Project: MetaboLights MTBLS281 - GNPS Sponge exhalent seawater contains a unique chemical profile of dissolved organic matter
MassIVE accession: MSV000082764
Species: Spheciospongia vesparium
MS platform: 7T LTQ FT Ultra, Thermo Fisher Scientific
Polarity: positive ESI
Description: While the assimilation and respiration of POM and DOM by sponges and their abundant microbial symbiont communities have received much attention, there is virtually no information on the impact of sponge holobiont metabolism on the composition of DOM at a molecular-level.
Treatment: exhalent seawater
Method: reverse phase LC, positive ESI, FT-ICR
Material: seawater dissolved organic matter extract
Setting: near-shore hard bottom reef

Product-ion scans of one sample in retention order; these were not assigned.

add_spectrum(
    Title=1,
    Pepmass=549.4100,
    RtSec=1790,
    peaks=[
    (321.2235,45),
    (331.3580,18),
    (391.1026,28),
    (402.9842,19),
    (405.7860,14),
    (439.2485,23),
    (441.0692,17),
    (447.0748,19),
    (461.1813,24),
    (467.0595,27),
    (472.2083,13),
    (477.3266,13),
    (478.4491,16),
    (481.3380,28),
    (482.2657,19),
    (486.5817,17),
    (490.1562,51),
    (492.4665,14),
    (503.1304,38),
    (505.2973,30),
    (506.2652,34),
    (513.3443,35),
    (522.4361,13),
    (530.4658,56),
    (531.2380,100),
    (532.2346,56),
    (532.9880,13),
    (539.9494,14)
]
)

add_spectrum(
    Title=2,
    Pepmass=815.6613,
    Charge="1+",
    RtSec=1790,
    peaks=[
    (332.2805,10),
    (380.1737,14),
    (417.2480,33),
    (432.1204,10),
    (493.8049,20),
    (504.0585,18),
    (506.0820,26),
    (519.3887,11),
    (520.5477,20),
    (559.4323,15),
    (613.3427,11),
    (620.0136,13),
    (652.4085,11),
    (681.0182,34),
    (684.1614,9),
    (726.5544,26),
    (742.7526,16),
    (744.4108,9),
    (757.6390,12),
    (758.4860,100),
    (770.6622,21),
    (772.5151,24),
    (774.5466,18),
    (775.0555,13),
    (779.6521,12),
    (780.1858,17),
    (788.5937,21),
    (800.4781,29)
]
)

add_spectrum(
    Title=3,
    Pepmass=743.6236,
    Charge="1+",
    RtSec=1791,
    peaks=[
    (261.1043,28),
    (289.9654,9),
    (339.7281,13),
    (353.2505,27),
    (377.1115,18),
    (387.7016,11),
    (431.2274,13),
    (435.1139,21),
    (444.4813,10),
    (451.3216,10),
    (484.1760,12),
    (489.5687,19),
    (521.9255,9),
    (526.7566,13),
    (615.5682,40),
    (623.3149,10),
    (626.1365,10),
    (627.2780,9),
    (685.2559,11),
    (693.1740,14),
    (696.8942,20),
    (699.1346,18),
    (704.4350,10),
    (708.3243,11),
    (718.1008,21),
    (725.3313,100),
    (726.4025,17),
    (727.7430,19)
]
)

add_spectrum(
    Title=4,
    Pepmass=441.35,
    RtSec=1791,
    peaks=[
    (226.9534,15),
    (229.9267,10),
    (254.0004,12),
    (269.9190,10),
    (298.2790,11),
    (329.2686,10),
    (332.1784,10),
    (343.2251,19),
    (366.3604,15),
    (367.2052,16),
    (373.1330,14),
    (377.1210,12),
    (379.1450,26),
    (381.0877,25),
    (382.3878,27),
    (386.1246,11),
    (388.2699,10),
    (395.1018,31),
    (396.0391,19),
    (397.1274,58),
    (398.1281,25),
    (399.0642,10),
    (406.1615,29),
    (413.3580,18),
    (414.2899,22),
    (420.2029,17),
    (423.1965,92),
    (424.1025,100)
]
)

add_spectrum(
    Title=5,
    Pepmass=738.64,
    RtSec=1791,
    peaks=[
    (275.0737,26),
    (298.1874,36),
    (391.0970,27),
    (417.9941,38),
    (444.1646,21),
    (445.9756,29),
    (453.1758,22),
    (457.9662,23),
    (477.3502,29),
    (518.9951,40),
    (602.1852,35),
    (602.8588,31),
    (620.3904,21),
    (634.3613,27),
    (643.4218,23),
    (653.7004,21),
    (657.1485,28),
    (670.5533,100),
    (675.0634,72),
    (676.1027,46),
    (691.8924,47),
    (693.1097,23),
    (694.3051,24),
    (695.5266,59),
    (697.7669,21),
    (702.2853,38),
    (720.6902,47),
    (721.2146,48)
]
)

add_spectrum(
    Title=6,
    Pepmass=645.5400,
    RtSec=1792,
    peaks=[
    (229.2829,18),
    (276.2729,13),
    (293.1752,10),
    (329.1427,10),
    (347.2729,11),
    (372.3064,27),
    (399.3301,18),
    (415.2557,13),
    (425.2351,10),
    (457.3018,12),
    (498.2629,14),
    (508.6870,14),
    (513.4564,13),
    (517.3918,46),
    (547.4254,11),
    (583.2958,16),
    (585.3423,13),
    (598.7798,35),
    (600.0073,15),
    (601.0783,53),
    (602.2368,18),
    (609.0998,20),
    (613.5339,16),
    (617.2410,15),
    (618.2370,13),
    (626.5051,18),
    (627.3745,100),
    (628.2168,31)
]
)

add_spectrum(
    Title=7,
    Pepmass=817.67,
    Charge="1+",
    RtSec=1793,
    peaks=[
    (342.2412,11),
    (352.9830,24),
    (358.0768,9),
    (371.2888,9),
    (427.0315,11),
    (442.2395,24),
    (445.2814,14),
    (551.2336,10),
    (639.9001,15),
    (642.9409,11),
    (684.9885,25),
    (689.0588,15),
    (689.6017,14),
    (693.5281,18),
    (706.1680,10),
    (714.2668,12),
    (727.2946,15),
    (729.7548,12),
    (737.4005,15),
    (759.3580,100),
    (773.2521,20),
    (775.6482,9),
    (777.4128,12),
    (779.3359,12),
    (785.4977,12),
    (787.6813,11),
    (799.3884,12),
    (802.2435,9)
]
)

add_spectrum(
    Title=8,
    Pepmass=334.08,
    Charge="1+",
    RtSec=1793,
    peaks=[
    (180.1604,1),
    (208.0450,1),
    (222.2300,1),
    (231.0952,1),
    (246.1950,2),
    (250.1844,2),
    (253.9391,1),
    (261.2692,1),
    (262.1140,2),
    (272.1553,2),
    (274.1418,4),
    (275.2119,4),
    (276.1964,2),
    (288.1253,5),
    (289.2315,4),
    (290.2661,4),
    (291.1584,2),
    (292.2064,2),
    (298.3554,2),
    (299.3099,1),
    (302.0218,1),
    (305.2158,2),
    (306.1451,6),
    (307.1833,1),
    (315.1771,8),
    (316.1292,23),
    (317.2749,5),
    (334.0837,100)
]
)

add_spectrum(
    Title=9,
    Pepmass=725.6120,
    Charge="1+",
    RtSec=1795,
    peaks=[
    (299.3128,21),
    (330.0319,17),
    (345.9835,17),
    (354.1445,19),
    (361.1424,24),
    (377.3105,30),
    (388.2992,37),
    (431.3347,95),
    (432.2544,100),
    (449.2749,28),
    (450.2468,56),
    (459.2896,23),
    (472.9521,60),
    (536.5711,23),
    (541.0001,19),
    (579.4180,31),
    (610.4722,26),
    (629.1019,24),
    (658.0495,45),
    (658.6265,33),
    (679.6887,38),
    (680.2861,26),
    (680.9353,32),
    (682.2489,77),
    (684.5297,53),
    (690.0847,17),
    (708.1738,38),
    (709.3153,18)
]
)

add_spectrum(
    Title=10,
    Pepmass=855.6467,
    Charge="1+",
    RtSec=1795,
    peaks=[
    (440.2009,15),
    (477.3394,18),
    (487.5099,20),
    (489.8197,16),
    (521.1179,20),
    (525.6564,42),
    (568.7799,20),
    (577.1152,23),
    (581.1791,19),
    (583.4750,44),
    (639.6575,14),
    (649.4897,25),
    (669.6111,14),
    (677.4965,25),
    (696.8712,17),
    (701.7553,14),
    (718.7476,22),
    (719.2836,100),
    (722.6196,17),
    (727.4157,97),
    (735.6918,25),
    (790.9478,15),
    (793.1774,33),
    (797.4924,17),
    (825.8892,19),
    (836.7945,40),
    (837.7324,50),
    (847.0340,18)
]
)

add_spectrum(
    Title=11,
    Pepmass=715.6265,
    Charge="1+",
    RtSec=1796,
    peaks=[
    (263.2165,10),
    (309.1492,22),
    (375.1608,15),
    (395.2177,14),
    (397.3722,16),
    (443.2402,14),
    (449.3370,13),
    (451.1567,17),
    (480.4037,17),
    (487.2607,25),
    (527.1987,12),
    (529.4031,13),
    (569.3819,37),
    (570.1261,13),
    (576.2245,15),
    (587.4679,60),
    (595.4869,12),
    (625.1661,16),
    (626.2614,20),
    (654.2770,21),
    (657.2806,21),
    (669.4100,22),
    (671.6840,28),
    (682.3061,45),
    (697.3632,100),
    (698.5428,19),
    (699.7420,11),
    (706.4164,17)
]
)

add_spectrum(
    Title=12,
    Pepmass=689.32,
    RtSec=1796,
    peaks=[
    (298.3506,15),
    (341.4205,16),
    (358.0839,28),
    (371.3586,32),
    (381.2961,17),
    (387.2961,17),
    (388.2860,15),
    (394.9546,35),
    (426.2890,32),
    (431.1585,18),
    (435.2328,15),
    (502.3705,31),
    (509.3347,17),
    (516.5215,17),
    (546.5105,16),
    (595.3679,27),
    (612.9660,16),
    (614.9288,15),
    (626.6378,19),
    (629.2819,32),
    (642.2677,16),
    (643.1500,18),
    (644.4840,21),
    (645.4504,24),
    (653.2292,40),
    (670.4434,100),
    (671.3790,99),
    (672.1375,62)
]
)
